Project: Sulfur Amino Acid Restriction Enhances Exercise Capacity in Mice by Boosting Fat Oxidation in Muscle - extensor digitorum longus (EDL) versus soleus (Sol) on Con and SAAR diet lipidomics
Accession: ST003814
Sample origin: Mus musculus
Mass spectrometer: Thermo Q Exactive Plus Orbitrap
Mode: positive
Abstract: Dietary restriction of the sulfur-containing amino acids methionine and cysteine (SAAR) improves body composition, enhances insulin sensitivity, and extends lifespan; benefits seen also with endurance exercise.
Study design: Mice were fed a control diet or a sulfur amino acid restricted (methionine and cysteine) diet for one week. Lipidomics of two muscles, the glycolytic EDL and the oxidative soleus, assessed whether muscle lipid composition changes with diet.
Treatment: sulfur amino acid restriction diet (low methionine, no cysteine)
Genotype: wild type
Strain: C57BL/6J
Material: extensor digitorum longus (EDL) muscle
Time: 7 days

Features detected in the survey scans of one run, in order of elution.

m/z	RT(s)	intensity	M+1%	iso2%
790.588	431	8.5e5	-	-
496.311	431	7.0e5	-	-
384.347	431	6.6e5	-	-
350.232	431	3.9e5	-	-
672.431	431	3.2e5	-	-
285.184	432	2.3e6	-	-
267.174	432	2.3e6	21	-
259.205	432	6.6e5	-	-
886.464	432	5.0e5	-	-
867.087	432	4.1e5	-	-
889.100	432	3.9e5	-	-
258.279	434	2.5e6	-	-
283.169	434	2.0e6	24	-
311.200	434	1.6e6	-	-
305.211	434	1.5e6	23	-
363.206	434	1.1e6	-	-
341.268	434	6.5e5	-	-
266.154	434	4.3e5	-	-
265.158	434	4.3e5	-	-
361.190	434	4.1e5	-	-
494.286	434	3.8e5	-	-
316.321	435	1.8e6	-	-
365.268	435	1.0e6	-	-
384.253	435	5.3e5	-	-
410.268	435	4.6e5	-	-
363.310	435	4.1e5	-	-
844.573	435	3.3e5	-	-
498.306	435	3.1e5	-	-
307.226	436	2.1e6	22	-
313.216	436	2.1e6	26	-
253.180	436	2.0e6	-	-
484.254	436	1.9e6	-	-
269.165	436	1.1e6	-	-
468.389	436	1.1e6	-	-
512.416	436	9.4e5	-	-
414.321	436	9.2e5	-	-
424.363	436	8.4e5	-	-
848.630	436	7.7e5	-	-
724.449	436	6.6e5	-	-
498.379	436	6.2e5	-	-
406.279	436	5.6e5	-	-
380.336	436	5.3e5	-	-
600.468	436	5.3e5	-	-
411.273	436	4.9e5	-	-
514.395	436	4.7e5	-	-
357.203	436	4.7e5	-	-
588.411	436	4.3e5	-	-
344.279	436	4.0e5	-	-
558.421	436	3.9e5	-	-
549.347	436	3.9e5	-	-
434.326	436	3.6e5	-	-
598.395	436	3.6e5	-	-
562.395	436	3.6e5	-	-
401.216	436	3.4e5	-	-
408.310	436	3.4e5	-	-
425.289	436	3.2e5	-	-
388.305	436	3.2e5	-	-
648.432	436	3.1e5	-	-
778.533	436	3.0e5	-	-
550.359	436	2.9e5	-	-
362.253	436	2.8e5	-	-
281.189	438	1.1e6	-	-
484.363	438	8.9e5	-	-
384.310	438	7.2e5	-	-
472.363	438	7.0e5	-	-
512.395	438	4.8e5	-	-
327.253	438	4.7e5	-	-
510.379	438	3.8e5	-	-
462.342	438	3.5e5	-	-
466.353	438	2.8e5	-	-
363.170	439	1.5e6	-	-
353.268	439	1.3e6	-	-
422.274	439	9.2e5	-	-
556.442	439	8.3e5	-	-
379.284	439	8.0e5	-	-
423.214	439	7.1e5	-	-
325.180	439	6.8e5	-	-
488.358	439	6.6e5	-	-
466.389	439	4.2e5	-	-
393.263	439	3.9e5	-	-
524.395	439	3.4e5	-	-
736.447	439	3.1e5	-	-
367.284	441	1.8e6	24	-
381.299	441	1.4e6	-	-
361.234	441	1.3e6	21	-
396.310	441	7.7e5	-	-
349.273	441	5.6e5	-	-
470.369	441	5.5e5	-	-
282.279	441	4.6e5	-	-
462.269	441	4.4e5	-	-
380.315	441	4.4e5	-	-
600.410	441	4.2e5	-	-
660.353	441	3.1e5	-	-
602.426	441	3.1e5	-	-
451.304	441	3.0e5	-	-
410.326	442	2.4e6	25	-
382.295	442	2.1e6	20	-
695.449	442	1.4e6	50	-
261.148	442	1.1e6	-	-
311.258	442	1.1e6	-	-
356.279	442	1.1e6	-	-
422.326	442	7.6e5	-	-
332.243	442	7.5e5	-	-
812.427	442	5.5e5	-	-
431.242	442	5.4e5	-	-
369.300	442	5.3e5	-	-
422.362	442	4.7e5	-	-
366.300	442	3.9e5	-	-
584.415	442	3.1e5	-	-
722.468	442	2.8e5	-	-
371.326	443	2.3e6	17	-
454.389	443	1.7e6	30	-
394.331	443	1.6e6	26	-
438.357	443	1.3e6	-	-
408.347	443	1.1e6	-	-
275.237	443	9.5e5	-	-
448.269	443	7.1e5	-	-
377.266	443	6.9e5	-	-
426.342	443	6.1e5	-	-
906.672	443	4.9e5	-	-
385.237	443	4.9e5	-	-
542.405	443	4.7e5	-	-
253.143	443	4.1e5	-	-
395.279	443	3.4e5	-	-
572.416	443	3.3e5	-	-
372.310	445	1.7e6	-	-
412.342	445	1.2e6	-	-
440.373	445	1.0e6	29	-
428.373	445	8.5e5	-	-
309.326	445	8.5e5	-	-
504.353	445	6.8e5	-	-
279.195	445	6.6e5	-	-
319.284	445	5.4e5	-	-
660.489	445	4.6e5	-	-
268.263	445	4.5e5	-	-
424.305	445	3.8e5	-	-
334.209	445	3.7e5	-	-
423.310	445	3.5e5	-	-
336.310	445	3.3e5	-	-
598.431	445	3.2e5	-	-
295.310	445	3.1e5	-	-
438.321	445	2.7e5	-	-
440.267	446	2.0e6	20	-
329.174	446	1.3e6	-	-
255.232	446	1.1e6	-	-
291.268	446	1.0e6	-	-
309.278	446	9.9e5	-	-
420.347	446	9.1e5	-	-
414.357	446	6.6e5	-	-
382.316	446	6.0e5	-	-
468.309	446	4.6e5	-	-
409.294	446	4.5e5	-	-
630.421	446	3.6e5	-	-
516.389	446	3.5e5	-	-
540.353	446	3.3e5	-	-
435.279	446	3.3e5	-	-
365.289	446	2.8e5	-	-
307.263	448	2.0e6	21	-
358.295	448	2.0e6	20	-
376.284	448	1.4e6	-	-
323.258	448	1.3e6	29	-
392.315	448	1.2e6	-	-
350.269	448	8.9e5	-	-
406.331	448	8.3e5	-	-
486.379	448	6.3e5	-	-
528.389	448	5.8e5	-	-
616.463	448	5.8e5	-	-
322.238	448	5.6e5	-	-
386.326	448	5.4e5	-	-
364.284	448	5.3e5	-	-
393.299	448	5.0e5	-	-
407.278	448	3.4e5	-	-
446.347	448	3.0e5	-	-
524.358	448	2.8e5	-	-
383.242	448	2.7e5	-	-
284.177	449	8.4e5	-	-
403.201	449	6.9e5	-	-
708.489	449	4.3e5	-	-
326.277	449	4.0e5	-	-
586.431	449	3.4e5	-	-
263.128	449	3.3e5	-	-
270.193	449	3.2e5	-	-
376.233	450	2.1e6	17	-
315.156	450	2.1e6	19	17
267.174	450	1.7e6	21	-
326.378	450	1.6e6	-	-
366.263	450	1.6e6	27	-
425.326	450	7.6e5	-	-
302.183	450	3.8e5	-	-
331.226	450	3.6e5	-	-
327.078	452	2.4e6	19	-
442.352	452	2.0e6	26	-
313.180	452	1.7e6	25	-
338.232	452	1.4e6	-	-
572.437	452	8.6e5	-	-
483.272	452	8.4e5	-	-
362.269	452	8.2e5	-	-
422.224	452	7.8e5	-	-
461.289	452	6.2e5	-	-
380.279	452	6.1e5	-	-
